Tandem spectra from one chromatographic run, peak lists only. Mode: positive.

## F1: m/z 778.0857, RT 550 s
strong (>30%): 693.999 736.047 778.089
medium (5-30%): 117.092 309.274 171.135 199.169 429.951 269.249 227.202

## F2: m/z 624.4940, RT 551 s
strong (>30%): 622.029
medium (5-30%): 624.495
weak (<5%): 240.153 558.034 540.013 274.937 475.989

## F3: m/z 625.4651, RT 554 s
strong (>30%): 625.462 622.025
medium (5-30%): 623.034 117.088 477.983
weak (<5%): 252.927 274.934 413.972 315.322 93.072

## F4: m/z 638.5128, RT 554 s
strong (>30%): 638.519 117.089
medium (5-30%): 99.080 363.257 307.212 204.112 169.121 311.288 221.156 141.131

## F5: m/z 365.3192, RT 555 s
strong (>30%): 365.315 193.081 195.117 197.134
medium (5-30%): 266.165 225.158 115.057 201.121 238.169 253.195

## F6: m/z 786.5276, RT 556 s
strong (>30%): 124.086 663.450 495.265
medium (5-30%): 551.330 664.461 439.201 327.081 440.200 786.521 496.259

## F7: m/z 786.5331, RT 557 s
strong (>30%): 124.086 663.452 786.532 495.268 664.459 551.321
medium (5-30%): 125.085 496.271 327.073 783.615

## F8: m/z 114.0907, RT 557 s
strong (>30%): 114.095
medium (5-30%): 113.061
weak (<5%): 114.140

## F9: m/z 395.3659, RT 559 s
strong (>30%): 395.363
medium (5-30%): 133.100 145.105 107.087 125.134 223.073 159.119 378.282 339.144 173.127

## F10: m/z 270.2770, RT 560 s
strong (>30%): 270.275
medium (5-30%): 241.162 191.147 147.118 252.165 253.187 227.139 224.066 251.133 166.096

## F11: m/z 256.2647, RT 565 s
strong (>30%): 256.266
medium (5-30%): 125.097 187.172 179.103 239.161 239.202 237.169
weak (<5%): 95.083

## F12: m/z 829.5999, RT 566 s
strong (>30%): 829.606
medium (5-30%): 255.229 233.170 227.198
weak (<5%): 87.043 825.638 261.171 826.642 284.277 165.120

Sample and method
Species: Homo sapiens
Mass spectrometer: maXis
Study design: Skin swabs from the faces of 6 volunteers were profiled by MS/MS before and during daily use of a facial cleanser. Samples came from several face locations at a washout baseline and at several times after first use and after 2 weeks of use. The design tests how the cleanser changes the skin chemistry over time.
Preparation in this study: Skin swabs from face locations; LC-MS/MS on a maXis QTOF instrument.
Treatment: Colgate facial cleanser
Material: facial skin swab
Time: day 1, 8 hours after first use
Title: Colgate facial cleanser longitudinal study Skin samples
